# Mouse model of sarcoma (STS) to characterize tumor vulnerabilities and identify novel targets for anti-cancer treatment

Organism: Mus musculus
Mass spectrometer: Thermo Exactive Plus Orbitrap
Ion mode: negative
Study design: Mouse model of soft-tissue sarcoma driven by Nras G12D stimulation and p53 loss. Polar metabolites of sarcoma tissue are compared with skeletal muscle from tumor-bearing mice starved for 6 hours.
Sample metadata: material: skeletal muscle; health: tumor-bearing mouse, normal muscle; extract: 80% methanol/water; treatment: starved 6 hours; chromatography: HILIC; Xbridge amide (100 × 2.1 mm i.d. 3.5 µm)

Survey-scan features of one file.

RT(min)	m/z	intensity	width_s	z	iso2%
3.43	126.905	8.4e4	35	-	-
3.43	201.026	4.6e4	13	-	-
3.43	155.002	4.2e4	8	-	-
3.43	280.068	3.9e4	17	-	-
3.43	115.021	3.3e4	6	-	-
3.43	302.052	2.8e4	12	-	-
3.43	126.020	2.7e4	13	-	-
3.43	267.072	1.1e4	17	-	-
3.45	191.020	1.4e5	29	-	-
3.45	320.063	4.9e4	19	-	-
3.45	217.108	9.4e3	22	-	-
3.47	229.156	5.0e4	12	-	-
3.47	205.160	3.4e4	5	-	-
3.47	175.016	3.1e4	8	-	-
3.47	155.010	2.8e4	15	-	-
3.47	281.099	2.3e4	10	-	-
3.47	285.023	2.2e4	12	-	-
3.47	836.553	2.1e4	13	-	-
3.47	180.041	9.8e3	8	-	-
3.50	112.052	2.6e5	54	-	-
3.50	117.015	2.1e5	13	-	-
3.50	812.550	6.4e4	22	-	-
3.50	217.003	3.4e4	13	-	-
3.50	117.010	3.3e4	12	-	-
3.50	301.093	3.1e4	10	-	-
3.50	237.092	3.0e4	12	-	-
3.50	760.574	2.8e4	13	-	-
3.50	208.029	2.7e4	10	-	-
3.50	316.121	2.6e4	8	-	-
3.50	338.073	2.4e4	15	-	-
3.50	86.033	2.1e4	9	-	-
3.50	287.039	1.8e4	9	-	-
3.52	361.115	4.0e4	9	-	-
3.52	285.062	2.0e4	10	-	-
3.52	313.018	1.5e4	20	-	-
3.54	187.098	8.1e4	18	-	-
3.54	127.003	2.8e4	5	-	-
3.54	215.104	2.0e4	22	-	-
3.54	174.978	1.5e4	6	-	-
3.54	203.037	1.3e4	8	-	-
3.54	185.013	1.3e4	10	-	-
3.56	88.040	2.6e5	5	-	-
3.56	112.988	2.5e5	15	-	-
3.56	190.036	9.7e4	17	-	-
3.56	175.032	7.3e4	15	-	-
3.56	315.034	4.2e4	19	-	-
3.56	226.013	2.7e4	18	-	-
3.56	813.552	2.4e4	20	-	-
3.56	257.078	2.1e4	14	-	-
3.56	83.025	2.1e4	12	-	-
3.56	205.035	1.6e4	5	-	-
3.56	297.047	1.5e4	12	-	-
3.56	300.107	1.5e4	9	-	-
3.56	288.120	7.5e3	6	-	-
3.58	117.015	3.0e5	14	-	-
3.58	152.996	2.0e5	13	-	-
3.58	83.014	1.5e5	20	-	-
3.58	309.113	1.5e5	13	1	-
3.58	175.019	1.2e5	17	1	-
3.58	273.042	1.1e5	18	-	-
3.58	217.083	1.1e5	23	1	-
3.58	146.082	1.1e5	17	-	-
3.58	147.030	7.9e4	25	-	-
3.58	199.038	7.0e4	15	-	-
3.58	117.005	5.0e4	8	-	-
3.58	144.030	5.0e4	24	-	-
3.58	224.023	4.4e4	15	-	-
3.58	175.015	4.4e4	13	-	-
3.58	116.935	4.3e4	225	-	-
3.58	78.959	4.1e4	9	-	-
3.58	203.067	3.7e4	18	-	-
3.58	152.986	3.4e4	14	-	-
3.58	161.065	3.2e4	13	-	-
3.58	173.082	3.1e4	19	-	-
3.58	437.215	2.9e4	5	-	-
3.58	336.130	2.5e4	8	-	-
3.58	178.000	2.4e4	18	-	-
3.58	96.993	2.1e4	13	-	-
3.58	189.004	2.1e4	11	-	-
3.58	360.072	2.0e4	17	-	-
3.58	174.999	1.7e4	14	-	-
3.58	255.012	1.7e4	6	-	-
3.58	327.057	1.7e4	14	-	-
3.58	335.135	1.5e4	9	-	-
3.58	158.046	1.3e4	11	-	-
3.58	132.012	1.3e4	23	-	-
3.58	287.071	1.3e4	6	-	-
3.60	93.046	3.0e5	15	1	-
3.60	182.032	1.7e5	11	-	-
3.60	116.035	1.4e5	18	-	-
3.60	74.025	7.4e4	17	-	-
3.60	204.088	5.4e4	19	-	-
3.60	88.004	3.6e4	15	-	-
3.60	151.985	3.2e4	11	-	-
3.60	144.067	2.3e4	17	-	-
3.60	185.022	2.3e4	20	-	-
3.60	260.024	2.1e4	17	-	-
3.60	351.058	2.0e4	9	-	-
3.60	283.069	1.7e4	11	-	-
3.60	387.034	1.4e4	6	-	-
